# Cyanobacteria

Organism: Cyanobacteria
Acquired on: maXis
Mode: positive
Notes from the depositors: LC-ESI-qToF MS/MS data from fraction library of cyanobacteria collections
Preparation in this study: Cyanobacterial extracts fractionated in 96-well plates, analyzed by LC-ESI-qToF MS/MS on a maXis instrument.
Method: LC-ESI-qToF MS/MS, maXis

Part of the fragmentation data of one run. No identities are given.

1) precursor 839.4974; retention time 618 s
226.9925; 100 / 583.3623; 48 /
567.0000; 46 / 430.9896; 28 /
634.9897; 26 / 702.9933; 20 /
362.9927; 19 / 584.3616; 18 /
158.9968; 17 / 837.7023; 15

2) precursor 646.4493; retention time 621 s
644.5453; 100 / 242.9680; 48 /
226.9911; 47 / 362.9787; 41 /
320.9195; 41 / 643.5472; 41 /
643.6207; 41 / 642.9263; 38 /
468.0630; 35 / 321.2903; 34

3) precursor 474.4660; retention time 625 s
474.4636; 100 / 471.3270; 9 /
472.3231; 9 / 472.4841; 8 /
200.9490; 7 / 336.9336; 6 /
362.9360; 6 / 379.9243; 6 /
342.1082; 5 / 427.1436; 5

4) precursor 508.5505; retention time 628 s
508.5459; 100 / 284.2970; 10 /
226.9544; 5 / 506.5774; 4 /
285.3003; 4 / 158.9609; 4 /
386.4501; 3 / 109.9069; 3 /
172.1159; 3 / 195.0351; 3

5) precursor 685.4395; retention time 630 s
685.4327; 100 / 226.9510; 14 /
667.7883; 8 / 620.5248; 6 /
649.4473; 6 / 621.4116; 6 /
667.4657; 6 / 619.5236; 6 /
481.8053; 5 / 142.9350; 5

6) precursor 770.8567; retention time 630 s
226.9496; 100 / 498.9005; 47 /
158.9641; 41 / 430.9136; 41 /
634.8727; 28 / 362.9204; 23 /
566.8934; 20 / 766.5807; 13 /
635.8745; 12 / 431.9102; 11

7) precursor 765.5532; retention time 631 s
765.5517; 100 / 226.9504; 55 /
509.3117; 24 / 158.9619; 21 /
430.9166; 20 / 497.3162; 13 /
326.2838; 13 / 566.8882; 11 /
185.0526; 11 / 498.9025; 11

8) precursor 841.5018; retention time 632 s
226.9519; 100 / 839.5000; 80 /
841.5035; 32 / 702.8654; 32 /
583.2523; 28 / 566.8943; 28 /
430.9168; 26 / 158.9635; 25 /
839.5792; 19 / 584.2465; 18

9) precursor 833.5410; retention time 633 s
226.9522; 100 / 765.5554; 78 /
766.5536; 34 / 362.9253; 29 /
294.9426; 23 / 509.3179; 21 /
430.9113; 20 / 560.5152; 20 /
702.8704; 19 / 768.5506; 15

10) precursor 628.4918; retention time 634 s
560.5052; 100 / 561.5022; 29 /
562.5052; 23 / 624.6136; 14 /
352.8987; 12 / 226.9526; 12 /
557.0914; 11 / 607.4548; 11 /
219.9272; 10 / 626.4780; 10

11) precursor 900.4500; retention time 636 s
226.9929; 100 / 591.3702; 35 /
158.9936; 28 / 883.6926; 19 /
362.9893; 16 / 766.7002; 15 /
523.6948; 15 / 884.7416; 14 /
581.3754; 14 / 702.9965; 13

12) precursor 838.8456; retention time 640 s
226.9483; 100 / 362.9237; 79 /
702.8619; 50 / 430.9129; 39 /
498.9029; 25 / 294.9348; 23 /
158.9632; 21 / 703.8537; 19 /
566.8821; 16 / 634.8799; 15

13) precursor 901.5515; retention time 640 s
226.9497; 100 / 901.5428; 98 /
883.5347; 37 / 634.8760; 34 /
362.9229; 34 / 702.8564; 32 /
531.2325; 32 / 559.2318; 27 /
591.2560; 27 / 770.8515; 26

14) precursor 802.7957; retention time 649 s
227.0107; 100 / 159.0044; 41 /
431.0243; 21 / 499.0304; 13 /
431.0930; 12 / 648.4380; 12 /
567.0385; 12 / 703.0784; 12 /
799.1165; 12 / 508.8915; 12

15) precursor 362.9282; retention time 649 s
227.0103; 100 / 159.0047; 66 /
90.9989; 9 / 177.0269; 5 /
155.1158; 5 / 160.0020; 5 /
361.3265; 5 / 229.0932; 5 /
361.3943; 5 / 200.9884; 4

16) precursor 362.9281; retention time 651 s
226.9482; 100 / 158.9624; 61 /
90.9810; 12 / 199.8926; 5 /
160.9757; 5 / 360.3193; 4 /
216.7552; 4 / 159.9632; 4 /
226.7969; 4 / 315.1666; 4

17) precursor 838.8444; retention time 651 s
226.9497; 100 / 702.8610; 64 /
566.8894; 49 / 430.9142; 43 /
362.9255; 37 / 158.9637; 36 /
770.8470; 36 / 498.8937; 32 /
634.8751; 32 / 584.2593; 15

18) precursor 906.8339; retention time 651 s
226.9509; 100 / 362.9262; 27 /
158.9610; 23 / 634.8686; 21 /
702.8658; 20 / 294.9355; 14 /
770.8435; 11 / 430.9124; 11 /
566.8923; 11 / 227.9591; 9

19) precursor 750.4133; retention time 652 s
709.3779; 100 / 711.3792; 67 /
710.3868; 30 / 712.3775; 18 /
226.9501; 17 / 746.8469; 16 /
713.3776; 12 / 748.8550; 10 /
174.9417; 9 / 233.1534; 9

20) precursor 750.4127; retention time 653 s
709.5651; 100 / 710.5687; 54 /
711.5642; 52 / 712.5640; 30 /
227.0056; 10 / 694.5245; 10 /
747.0440; 9 / 695.5238; 7 /
631.5985; 7 / 653.4819; 7

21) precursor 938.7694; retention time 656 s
227.0086; 100 / 777.7488; 36 /
363.0176; 31 / 778.7656; 24 /
466.6583; 19 / 499.0312; 17 /
522.7211; 17 / 567.0374; 16 /
635.0463; 16 / 363.0525; 14

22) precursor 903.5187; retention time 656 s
227.0088; 100 / 363.0178; 27 /
635.0427; 26 / 771.0506; 24 /
823.8046; 24 / 703.0457; 19 /
431.0237; 17 / 295.0205; 12 /
840.7117; 12 / 567.0352; 12

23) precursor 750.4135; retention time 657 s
709.5658; 100 / 711.5657; 62 /
710.5668; 56 / 712.5697; 23 /
713.5704; 7 / 693.5266; 5 /
695.5337; 3 / 694.5297; 3 /
431.0247; 2 / 748.0481; 2

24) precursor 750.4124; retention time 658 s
709.3824; 100 / 711.3824; 50 /
710.3848; 47 / 712.3833; 19 /
693.3517; 7 / 713.3897; 6 /
694.3488; 3 / 653.3109; 2 /
750.4084; 2 / 695.3535; 2

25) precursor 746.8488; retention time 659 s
709.3826; 100 / 710.3871; 34 /
711.3804; 16 / 693.3522; 6 /
694.3595; 3 / 746.8507; 2 /
695.3427; 2 / 632.4281; 1 /
653.3210; 1 / 654.3251; 1

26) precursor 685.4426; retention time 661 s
685.6190; 100

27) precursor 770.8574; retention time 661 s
227.0111; 100 / 499.0358; 36 /
363.0220; 26 / 159.0048; 26 /
567.0389; 23 / 431.0269; 23 /
473.1980; 17 / 147.1556; 13 /
635.0457; 11 / 108.1072; 10

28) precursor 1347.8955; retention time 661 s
685.6151; 100 / 686.6190; 43 /
687.6270; 8 / 688.6354; 4 /
499.0398; 4 / 726.6447; 3 /
227.0091; 2 / 635.0434; 2 /
704.0416; 2 / 663.6019; 2

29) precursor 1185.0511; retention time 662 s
522.7339; 100 / 523.7375; 41 /
227.0121; 9 / 431.0248; 8 /
524.7394; 6 / 159.0030; 6 /
522.8835; 6 / 646.5977; 6 /
686.6279; 5 / 520.7171; 5

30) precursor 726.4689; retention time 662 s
685.6175; 100 / 686.6216; 47 /
687.6224; 11 / 688.6273; 2

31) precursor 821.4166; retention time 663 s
685.4365; 100 / 686.4433; 35 /
161.1076; 18 / 687.4471; 14 /
226.9471; 11 / 162.1062; 9 /
158.9661; 9 / 157.0931; 8 /
362.9247; 7 / 821.4051; 7

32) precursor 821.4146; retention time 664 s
685.4353; 100 / 686.4396; 37 /
687.4408; 18 / 226.9514; 10 /
161.1037; 9 / 817.5107; 8 /
818.6266; 7 / 819.6371; 7 /
140.9678; 7 / 818.5696; 6

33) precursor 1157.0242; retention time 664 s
494.5678; 100 / 495.5708; 52 /
226.9514; 25 / 496.5755; 21 /
1157.0240; 15 / 498.8978; 12 /
430.9143; 10 / 685.4399; 7 /
492.5581; 6 / 494.3336; 6

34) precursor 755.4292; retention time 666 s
711.5652; 100 / 712.5663; 62 /
710.5696; 43 / 685.6124; 17 /
713.5754; 17 / 686.6227; 15 /
709.5532; 7 / 655.4822; 6 /
696.5359; 6 / 753.6219; 6

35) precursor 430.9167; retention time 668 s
227.0088; 100 / 159.0035; 17 /
228.0137; 10 / 428.4185; 8 /
363.0173; 6 / 428.3484; 5 /
252.9425; 4 / 361.2979; 3 /
229.0137; 3 / 237.1337; 3

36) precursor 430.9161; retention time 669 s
227.0083; 100 / 159.0026; 22 /
363.0181; 11 / 228.0130; 8 /
229.0125; 6 / 261.1952; 6 /
429.4021; 5 / 364.0304; 5 /
231.0299; 4 / 295.0123; 4

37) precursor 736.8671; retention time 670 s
227.0076; 100 / 363.0144; 35 /
431.0229; 31 / 159.0023; 24 /
567.0314; 24 / 703.0435; 20 /
635.0372; 13 / 499.0143; 11 /
461.7567; 11 / 734.6607; 11

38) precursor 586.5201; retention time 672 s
586.5165; 100 / 226.9500; 26 /
362.9211; 9 / 584.3712; 8 /
158.9621; 8 / 584.8577; 7 /
582.8955; 7 / 228.9550; 7 /
385.8974; 6 / 135.0488; 6

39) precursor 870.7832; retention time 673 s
226.9507; 100 / 430.9139; 28 /
362.9279; 19 / 566.8873; 18 /
158.9627; 17 / 594.2760; 14 /
868.5597; 13 / 867.5669; 13 /
204.1538; 12 / 744.8906; 11

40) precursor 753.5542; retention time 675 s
753.5463; 100 / 709.3808; 65 /
710.3835; 45 / 711.3758; 38 /
712.3779; 21 / 685.4336; 20 /
497.3002; 17 / 226.9513; 10 /
498.3045; 9 / 751.5092; 7

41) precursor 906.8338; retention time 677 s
226.9490; 100 / 362.9266; 39 /
903.5723; 29 / 702.8671; 26 /
430.9160; 25 / 904.5722; 24 /
634.8766; 22 / 566.8879; 18 /
158.9622; 15 / 626.2602; 15

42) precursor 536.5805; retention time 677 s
536.5763; 100 / 533.3231; 12 /
226.9483; 12 / 268.2881; 8 /
282.3191; 7 / 324.3495; 6 /
502.8818; 6 / 259.0708; 6 /
302.3189; 6 / 533.8285; 6

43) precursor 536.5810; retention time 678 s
536.5761; 100 / 284.2934; 11 /
533.3415; 9 / 522.5269; 9 /
531.6851; 8 / 238.2546; 7 /
483.5193; 7 / 307.1285; 7 /
322.3499; 6 / 533.8444; 6

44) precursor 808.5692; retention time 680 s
146.1537; 100 / 227.0069; 45 /
805.7794; 22 / 147.1542; 19 /
159.0039; 15 / 431.0220; 14 /
134.0140; 10 / 135.0877; 10 /
263.1871; 9 / 321.3314; 9

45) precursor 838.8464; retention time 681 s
227.0085; 100 / 431.0180; 46 /
703.0493; 25 / 363.0183; 21 /
567.0347; 20 / 159.0034; 18 /
838.8564; 15 / 635.0461; 12 /
228.0157; 12 / 499.0195; 11

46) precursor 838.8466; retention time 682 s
226.9494; 100 / 566.8913; 44 /
702.8629; 38 / 362.9232; 25 /
430.9120; 21 / 158.9635; 19 /
634.8743; 14 / 770.8410; 11 /
498.8983; 11 / 294.9360; 7

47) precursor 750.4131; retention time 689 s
709.3779; 100 / 711.3804; 56 /
710.3778; 46 / 712.3835; 20 /
226.9500; 12 / 747.8669; 9 /
685.4200; 8 / 713.3864; 8 /
713.4684; 7 / 729.4814; 6

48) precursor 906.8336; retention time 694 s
226.9495; 100 / 903.5623; 47 /
362.9264; 42 / 538.2562; 30 /
430.9136; 29 / 904.5652; 27 /
634.8732; 17 / 539.2562; 17 /
702.8602; 16 / 498.8949; 15

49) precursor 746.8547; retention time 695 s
709.3814; 100 / 710.3881; 36 /
226.9494; 22 / 711.3771; 18 /
362.9257; 13 / 146.1410; 13 /
352.9008; 12 / 693.3525; 12 /
242.9279; 12 / 139.8296; 11

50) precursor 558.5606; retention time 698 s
558.5559; 100 / 226.9472; 19 /
516.5239; 12 / 362.9305; 11 /
555.3993; 10 / 169.0044; 8 /
518.3809; 8 / 525.3238; 8 /
510.2830; 8 / 512.1550; 8

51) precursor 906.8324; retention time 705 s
226.9502; 100 / 634.8799; 39 /
770.8545; 31 / 430.9146; 28 /
362.9248; 28 / 702.8677; 24 /
566.8834; 20 / 294.9370; 19 /
904.5666; 12 / 158.9649; 12

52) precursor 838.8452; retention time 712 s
226.9498; 100 / 362.9237; 27 /
566.8854; 26 / 702.8587; 22 /
430.9079; 19 / 158.9621; 15 /
770.8508; 13 / 634.8765; 13 /
498.8995; 8 / 634.7479; 6

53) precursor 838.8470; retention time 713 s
226.9485; 100 / 566.8856; 30 /
430.9127; 23 / 362.9225; 21 /
702.8608; 20 / 158.9609; 19 /
634.8748; 18 / 770.8482; 12 /
498.8972; 8 / 703.8780; 5

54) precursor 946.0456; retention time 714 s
466.5328; 100 / 467.5347; 46 /
226.9479; 25 / 504.2338; 11 /
362.9191; 11 / 503.2569; 11 /
566.8850; 10 / 480.5112; 9 /
468.8838; 9 / 468.5331; 9

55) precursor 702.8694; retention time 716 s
430.9117; 100 / 226.9500; 76 /
362.9274; 33 / 498.8992; 30 /
566.8838; 20 / 158.9647; 18 /
432.9270; 9 / 431.9071; 8 /
567.8967; 7 / 363.9241; 6

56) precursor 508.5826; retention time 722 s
508.5755; 100 / 226.9512; 12 /
430.9105; 8 / 506.5228; 7 /
156.1703; 7 / 506.5555; 7 /
449.8190; 7 / 285.2905; 6 /
284.2976; 5 / 443.0148; 5

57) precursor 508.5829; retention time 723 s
508.5785; 100 / 226.9527; 11 /
506.5487; 11 / 107.0876; 9 /
270.3237; 7 / 505.7887; 7 /
197.9790; 7 / 256.2623; 7 /
178.9111; 7 / 135.0513; 6

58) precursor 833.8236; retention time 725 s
226.9499; 100 / 566.8884; 28 /
702.8751; 23 / 634.8679; 16 /
430.9132; 15 / 158.9612; 13 /
770.8746; 12 / 294.9354; 12 /
362.9254; 11 / 770.8373; 9

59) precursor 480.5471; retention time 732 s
480.5458; 100 / 256.2595; 10 /
284.2896; 8 / 441.2954; 7 /
257.2681; 7 / 242.2894; 6 /
228.2283; 6 / 277.9146; 5 /
268.2924; 5 / 418.9381; 5

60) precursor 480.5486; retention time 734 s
480.5455; 100 / 256.2584; 6 /
198.2223; 6 / 276.9275; 5 /
254.2783; 5 / 240.2736; 4 /
242.2872; 4 / 228.2283; 4 /
243.2911; 4 / 282.3026; 4
